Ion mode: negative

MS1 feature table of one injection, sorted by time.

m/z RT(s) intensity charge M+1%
201.805 598 1.2e1 - -
178.869 598 9.1e0 - -
318.730 598 8.1e0 - -
112.985 598 7.1e0 - -
146.934 599 9.1e0 - -
117.931 600 2.1e1 - -
176.828 600 9.1e0 - -
126.882 600 7.1e0 - -
140.867 600 6.1e0 - -
199.806 600 3.6e1 - -
135.897 600 8.7e0 - -
158.847 600 6.1e0 - -
170.833 601 5.9e1 - -
112.981 601 7.1e0 - -
136.876 602 2.2e1 - -
163.855 602 1.3e1 - -
128.876 602 7.9e0 - -
162.841 602 5.9e1 - -
122.894 603 1.1e1 - -
164.835 604 2.4e1 - -
207.836 604 9.1e0 - -
135.902 604 9.0e0 - -
153.872 604 6.1e0 - -
123.898 604 6.1e0 - -
117.927 605 1.9e1 - -
146.937 605 1.2e1 - -
103.924 606 1.3e1 - -
102.949 606 1.8e1 - -
168.837 607 4.4e1 - -
136.878 607 2.1e1 - -
134.986 608 8.1e0 - -
137.008 608 3.4e1 - -
180.868 608 9.4e0 - -
161.862 609 2.2e1 - -
314.731 610 1.0e1 - -
127.868 610 2.9e1 - -
125.875 611 4.9e1 - -
322.754 611 6.3e0 - -
189.860 611 6.1e0 - -
101.952 611 6.1e0 - -
179.835 612 7.1e0 - -
134.879 613 2.2e1 - -
206.973 613 1.1e1 - -
316.725 613 6.9e0 - -
314.734 614 8.1e0 - -
178.860 614 6.1e0 - -
118.926 614 6.1e0 - -
134.886 615 3.1e1 - -
405.272 615 1.2e1 - -
138.869 615 1.2e1 - -
101.941 616 6.1e0 - -
178.979 616 1.3e1 - -
136.871 617 1.5e1 - -
127.871 617 2.7e1 - -
145.934 617 1.5e1 - -
485.283 618 1.5e1 - -
675.346 618 6.1e0 - -
172.831 619 5.4e1 - -
145.931 619 1.2e1 - -
176.827 619 1.0e1 - -
314.734 619 6.1e0 - -
103.923 620 1.6e1 - -
405.266 620 1.3e1 - -
157.861 620 1.1e1 - -
100.930 621 1.9e1 - -
134.897 622 1.9e1 - -
118.994 622 7.1e0 - -
170.834 623 6.5e1 - -
199.803 623 4.5e1 - -
174.829 623 3.0e1 - -
114.935 623 7.1e0 - -
201.805 624 1.5e1 - -
177.842 624 1.0e1 - -
195.811 624 6.3e1 - -
249.159 625 1.1e1 - -
157.860 627 1.1e1 - -
171.836 627 8.1e0 - -
125.874 627 4.2e1 - -
314.739 627 9.1e0 - -
157.865 627 7.5e0 - -
162.837 628 4.6e1 - -
102.949 628 2.0e1 - -
103.921 629 9.1e0 - -
155.869 629 6.1e0 - -
101.934 630 7.1e0 - -
127.871 630 3.1e1 - -
141.866 630 1.9e1 - -
151.880 630 1.3e1 - -
179.841 630 7.1e0 - -
112.985 630 6.7e0 - -
100.933 631 2.0e1 - -
164.837 631 1.8e1 - -
134.874 632 1.7e1 - -
117.926 632 1.6e1 - -
143.860 632 1.0e1 - -
675.357 632 6.9e0 - -
114.931 633 1.0e1 - -
135.898 633 1.0e1 - -
100.929 634 2.2e1 - -
117.930 634 2.0e1 - -
